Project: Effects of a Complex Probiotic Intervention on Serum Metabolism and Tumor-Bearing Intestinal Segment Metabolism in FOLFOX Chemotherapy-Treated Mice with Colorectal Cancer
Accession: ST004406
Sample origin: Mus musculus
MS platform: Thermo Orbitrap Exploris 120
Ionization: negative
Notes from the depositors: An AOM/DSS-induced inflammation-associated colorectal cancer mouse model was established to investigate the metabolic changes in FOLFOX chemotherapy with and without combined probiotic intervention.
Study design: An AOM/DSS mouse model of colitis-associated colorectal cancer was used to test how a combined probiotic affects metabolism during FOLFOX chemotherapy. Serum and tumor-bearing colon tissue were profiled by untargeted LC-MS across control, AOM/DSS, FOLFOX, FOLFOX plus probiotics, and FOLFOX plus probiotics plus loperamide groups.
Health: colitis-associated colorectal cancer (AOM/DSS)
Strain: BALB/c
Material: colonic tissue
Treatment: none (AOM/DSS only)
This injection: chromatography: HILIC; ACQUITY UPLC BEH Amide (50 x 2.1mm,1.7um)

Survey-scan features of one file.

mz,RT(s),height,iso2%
355.065,48,1.3e5,-
287.007,48,1.2e5,-
641.089,48,1.1e5,-
111.008,48,1.5e6,-
183.015,48,1.1e6,-
155.020,48,6.9e5,-
171.986,48,3.2e5,-
298.961,48,2.2e5,-
314.935,48,1.6e5,-
487.271,48,1.3e5,-
74.024,48,1.3e5,-
288.011,48,1.3e5,-
475.289,48,1.2e5,-
391.284,49,1.4e6,-
112.988,49,1.4e6,-
222.963,49,5.5e5,-
80.965,49,3.7e5,-
83.013,49,3.4e5,-
238.937,49,2.7e5,-
311.139,49,2.1e5,-
327.996,49,1.8e5,-
353.209,49,1.7e5,-
255.018,50,1.5e6,-
347.024,50,7.3e5,-
297.073,50,5.7e5,-
145.014,50,5.1e5,-
513.201,50,1.6e5,-
179.038,50,1.4e5,-
283.950,50,1.4e5,-
622.265,50,1.3e5,-
424.132,50,1.1e5,-
791.542,50,1.1e5,-
544.274,50,1.1e5,-
465.283,50,6.8e5,-
393.226,50,4.9e5,-
405.263,50,2.8e5,-
128.035,50,2.8e5,-
468.258,50,2.7e5,-
456.222,50,1.9e5,-
288.928,50,1.6e5,-
671.301,50,1.6e5,-
222.026,50,1.5e5,-
668.302,50,1.5e5,-
783.516,50,1.4e5,-
361.234,50,1.4e5,-
673.281,50,1.3e5,-
212.017,50,1.3e5,-
333.984,50,1.1e5,-
674.314,50,1.0e5,-
165.005,51,1.0e6,-
282.008,51,6.2e5,-
154.025,51,3.6e5,-
675.296,51,3.2e5,-
198.028,51,2.9e5,-
297.982,51,2.9e5,-
358.006,51,2.4e5,-
502.140,51,2.3e5,-
393.028,51,1.8e5,-
568.248,51,1.6e5,-
481.256,51,1.3e5,-
85.004,51,1.3e5,-
565.274,51,1.3e5,-
315.001,52,9.8e5,-
365.034,52,3.7e5,-
331.053,52,2.4e5,-
143.071,52,2.3e5,-
381.029,52,2.0e5,-
122.970,52,1.4e5,-
215.022,52,1.4e5,-
369.006,52,1.1e5,-
302.048,52,1.0e5,-
145.086,52,3.5e5,-
290.944,52,3.0e5,-
234.033,52,2.8e5,-
381.239,52,1.8e5,-
383.045,52,1.5e5,-
149.027,52,1.4e5,-
232.975,52,1.4e5,-
139.026,52,1.2e5,-
255.214,52,1.2e5,-
481.280,52,1.2e5,-
205.028,53,8.3e5,-
147.066,53,3.8e5,-
365.266,53,3.1e5,-
271.075,53,2.9e5,-
363.250,53,2.6e5,-
184.072,53,1.8e5,-
265.055,53,1.6e5,-
142.050,53,1.2e5,-
182.031,53,1.2e5,-
584.222,53,1.1e5,-
100.012,54,1.8e5,-
381.060,54,1.4e5,-
228.159,54,1.4e5,-
174.991,54,1.3e5,-
257.986,54,1.2e5,-
743.521,54,1.1e5,-
320.072,54,1.2e6,-
256.019,54,5.0e5,-
272.038,54,3.0e5,-
317.097,54,2.6e5,-
255.011,54,2.4e5,-
323.087,54,2.4e5,-
282.028,54,1.9e5,-
175.024,54,1.8e5,-
339.079,54,1.7e5,-
204.066,54,1.5e5,-
400.117,54,1.4e5,-
431.093,54,1.4e5,-
351.114,54,1.3e5,-
199.022,55,2.0e5,-
337.121,55,1.9e5,-
290.986,55,1.3e5,-
183.986,55,1.2e5,-
497.287,56,1.0e6,-
512.267,56,2.8e5,-
181.011,56,2.5e5,-
368.082,56,2.0e5,-
385.234,56,1.5e5,-
469.256,56,1.3e5,-
422.187,56,1.3e5,-
581.308,56,1.3e5,-
326.186,56,1.1e5,-
250.144,56,1.0e5,-
173.118,57,6.5e5,-
324.072,57,5.0e5,-
171.102,57,4.5e5,-
281.088,57,2.1e5,-
351.055,57,1.6e5,-
275.012,57,1.3e5,-
97.029,57,1.2e5,-
339.057,57,1.2e5,-
461.310,57,1.1e5,-
159.029,58,1.1e6,-
143.991,58,6.3e5,-
240.035,58,3.4e5,-
201.996,58,2.2e5,-
101.980,58,1.4e5,-
244.896,58,1.4e5,-
471.240,58,1.3e5,-
118.022,58,1.1e5,-
181.050,58,2.8e5,-
490.328,58,1.4e5,-
459.908,58,1.0e5,-
177.040,59,1.5e6,-
265.067,60,8.2e5,-
113.024,60,6.1e5,-
131.034,60,4.2e5,-
262.092,60,3.5e5,-
72.009,60,3.4e5,-
159.965,60,2.3e5,-
323.072,60,1.7e5,-
376.087,60,1.5e5,-
223.926,60,1.5e5,-
223.020,60,1.4e5,-
237.060,60,1.3e5,-
72.993,60,1.2e5,-
217.002,60,1.1e6,-
201.025,60,1.1e6,-
555.292,60,1.9e5,-
413.266,60,1.9e5,-
231.942,60,1.4e5,-
433.844,60,1.3e5,-
594.362,60,1.3e5,-
479.299,60,1.3e5,-
571.263,60,1.2e5,-
293.062,60,1.1e5,-
569.331,61,9.1e5,-
473.287,61,8.8e5,-
144.030,61,6.3e5,-
582.327,61,5.9e5,-
432.222,61,5.9e5,-
492.235,61,5.6e5,-
476.260,61,5.5e5,-
489.259,61,5.1e5,-
451.304,61,4.0e5,-
565.300,61,4.0e5,-
583.307,61,3.2e5,-
198.088,61,2.9e5,-
117.928,61,2.3e5,-
587.282,61,1.8e5,-
235.973,61,1.8e5,-
219.977,61,1.8e5,-
158.988,61,1.7e5,-
475.266,61,1.5e5,-
236.991,61,1.4e5,-
577.211,61,1.4e5,-
161.913,61,1.3e5,-
114.934,61,1.2e5,-
217.970,61,1.2e5,-
491.239,61,1.1e5,-
487.271,62,1.5e6,-
195.065,62,1.4e6,-
100.004,62,7.2e5,-
465.245,62,2.8e5,-
783.576,62,2.3e5,-
481.219,62,2.3e5,-
561.290,62,2.1e5,-
468.220,62,1.9e5,-
575.266,62,1.8e5,-
